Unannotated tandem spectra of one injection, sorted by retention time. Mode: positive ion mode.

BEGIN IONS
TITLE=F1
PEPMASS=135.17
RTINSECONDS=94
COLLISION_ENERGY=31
89.23 100
END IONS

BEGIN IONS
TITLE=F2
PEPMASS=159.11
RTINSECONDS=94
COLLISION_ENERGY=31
99.14 100
100.12 64
117.11 11
141.02 23
END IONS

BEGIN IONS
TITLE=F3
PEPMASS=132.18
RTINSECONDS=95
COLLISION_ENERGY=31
86.16 100
END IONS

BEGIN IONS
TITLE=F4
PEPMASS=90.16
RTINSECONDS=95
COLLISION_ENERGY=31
61.05 10
61.93 49
72.13 100
73.14 8
END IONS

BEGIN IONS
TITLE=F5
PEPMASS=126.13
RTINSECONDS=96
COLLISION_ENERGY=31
109.09 100
END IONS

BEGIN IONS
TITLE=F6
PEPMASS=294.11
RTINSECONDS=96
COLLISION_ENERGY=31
276.13 100
END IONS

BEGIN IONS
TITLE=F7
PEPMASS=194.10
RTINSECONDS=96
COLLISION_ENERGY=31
152.07 100
END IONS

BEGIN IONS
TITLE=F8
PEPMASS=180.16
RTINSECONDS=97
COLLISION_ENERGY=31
110.04 22
133.08 29
134.10 33
135.05 40
137.07 100
138.23 24
152.15 15
162.19 58
163.19 49
180.14 64
END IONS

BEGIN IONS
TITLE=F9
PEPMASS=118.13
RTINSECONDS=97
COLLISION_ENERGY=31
72.12 100
END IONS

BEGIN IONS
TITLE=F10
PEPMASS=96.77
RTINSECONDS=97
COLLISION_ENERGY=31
55.04 19
69.18 100
79.10 27
END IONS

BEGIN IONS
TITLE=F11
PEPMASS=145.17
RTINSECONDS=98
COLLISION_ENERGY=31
85.11 100
86.16 6
103.13 5
127.07 48
END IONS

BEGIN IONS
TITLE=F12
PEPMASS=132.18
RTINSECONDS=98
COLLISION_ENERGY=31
86.27 100
END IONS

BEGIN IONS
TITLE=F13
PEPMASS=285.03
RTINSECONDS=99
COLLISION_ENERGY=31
153.15 100
END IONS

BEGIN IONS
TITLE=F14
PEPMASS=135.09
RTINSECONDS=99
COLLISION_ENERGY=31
89.27 100
END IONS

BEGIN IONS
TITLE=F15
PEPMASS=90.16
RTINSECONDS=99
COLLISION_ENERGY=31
61.09 15
61.94 37
72.05 100
73.06 9
END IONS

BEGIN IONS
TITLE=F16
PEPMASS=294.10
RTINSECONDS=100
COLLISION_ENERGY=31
210.25 5
276.14 100
END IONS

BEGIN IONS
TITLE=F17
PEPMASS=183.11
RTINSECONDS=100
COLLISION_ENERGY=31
126.12 5
134.16 5
135.11 7
136.18 4
155.02 100
156.14 7
165.15 7
END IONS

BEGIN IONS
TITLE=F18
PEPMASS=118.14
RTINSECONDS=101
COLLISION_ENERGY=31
72.12 100
END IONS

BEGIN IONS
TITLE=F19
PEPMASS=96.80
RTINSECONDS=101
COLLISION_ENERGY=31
53.25 8
55.14 14
69.11 97
79.19 100
81.09 7
97.16 20
END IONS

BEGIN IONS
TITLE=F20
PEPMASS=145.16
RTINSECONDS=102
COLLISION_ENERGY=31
85.13 100
86.10 6
99.08 4
103.11 5
127.03 51
END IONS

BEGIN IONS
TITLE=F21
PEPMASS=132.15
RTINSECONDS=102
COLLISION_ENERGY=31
86.14 100
END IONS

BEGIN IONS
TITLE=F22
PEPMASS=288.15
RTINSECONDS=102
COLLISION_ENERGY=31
270.16 100
END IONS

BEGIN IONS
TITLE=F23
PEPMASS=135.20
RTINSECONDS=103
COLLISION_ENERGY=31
89.15 100
END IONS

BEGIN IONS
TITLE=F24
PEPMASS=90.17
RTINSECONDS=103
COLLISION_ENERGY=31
60.62 5
61.45 9
62.10 45
72.05 100
73.18 5
END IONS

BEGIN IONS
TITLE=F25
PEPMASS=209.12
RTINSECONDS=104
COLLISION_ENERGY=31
192.03 100
END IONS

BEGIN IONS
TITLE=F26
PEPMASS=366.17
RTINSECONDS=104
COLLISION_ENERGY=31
236.09 100
348.18 11
END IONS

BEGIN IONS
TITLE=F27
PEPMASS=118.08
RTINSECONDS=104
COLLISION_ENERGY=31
72.13 100
END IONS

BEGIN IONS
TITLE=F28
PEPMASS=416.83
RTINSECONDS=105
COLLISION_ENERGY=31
192.01 22
209.07 100
END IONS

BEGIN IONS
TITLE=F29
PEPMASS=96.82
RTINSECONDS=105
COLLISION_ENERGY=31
55.23 33
69.15 100
79.05 13
END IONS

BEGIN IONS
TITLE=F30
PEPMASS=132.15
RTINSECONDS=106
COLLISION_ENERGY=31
86.13 100
END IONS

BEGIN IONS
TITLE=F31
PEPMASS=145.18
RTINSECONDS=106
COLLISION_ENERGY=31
85.14 100
86.14 6
103.05 5
127.07 48
END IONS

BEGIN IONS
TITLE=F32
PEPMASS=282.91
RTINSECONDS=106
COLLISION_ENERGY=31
137.11 100
END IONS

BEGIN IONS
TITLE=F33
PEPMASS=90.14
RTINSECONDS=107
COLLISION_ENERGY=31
61.45 31
62.19 32
72.08 100
73.17 7
END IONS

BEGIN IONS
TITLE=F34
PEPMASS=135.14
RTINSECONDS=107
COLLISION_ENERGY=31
89.16 100
END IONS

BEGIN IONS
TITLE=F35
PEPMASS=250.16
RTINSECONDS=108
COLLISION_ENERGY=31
136.08 100
137.12 7
END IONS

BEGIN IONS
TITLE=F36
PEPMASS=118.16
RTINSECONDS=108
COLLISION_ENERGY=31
72.11 100
END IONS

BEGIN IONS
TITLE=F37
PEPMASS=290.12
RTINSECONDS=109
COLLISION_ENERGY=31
272.10 100
END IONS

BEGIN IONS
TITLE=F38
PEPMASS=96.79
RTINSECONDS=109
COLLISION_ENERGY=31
55.09 39
67.41 5
68.12 6
69.11 100
78.99 9
97.06 28
END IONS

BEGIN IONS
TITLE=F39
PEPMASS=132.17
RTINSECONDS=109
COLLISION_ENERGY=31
86.12 100
END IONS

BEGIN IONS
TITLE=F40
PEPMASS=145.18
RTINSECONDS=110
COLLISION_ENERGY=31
85.14 100
86.16 6
103.12 5
127.05 49
END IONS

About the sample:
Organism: Rattus norvegicus
Instrument: Thermo Q Exactive Orbitrap
Material: brain tissue
Method: positive mode, reversed phase C18-PFP
Sample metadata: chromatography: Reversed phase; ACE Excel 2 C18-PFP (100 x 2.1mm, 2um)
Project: Cocaine administration and withdrawal
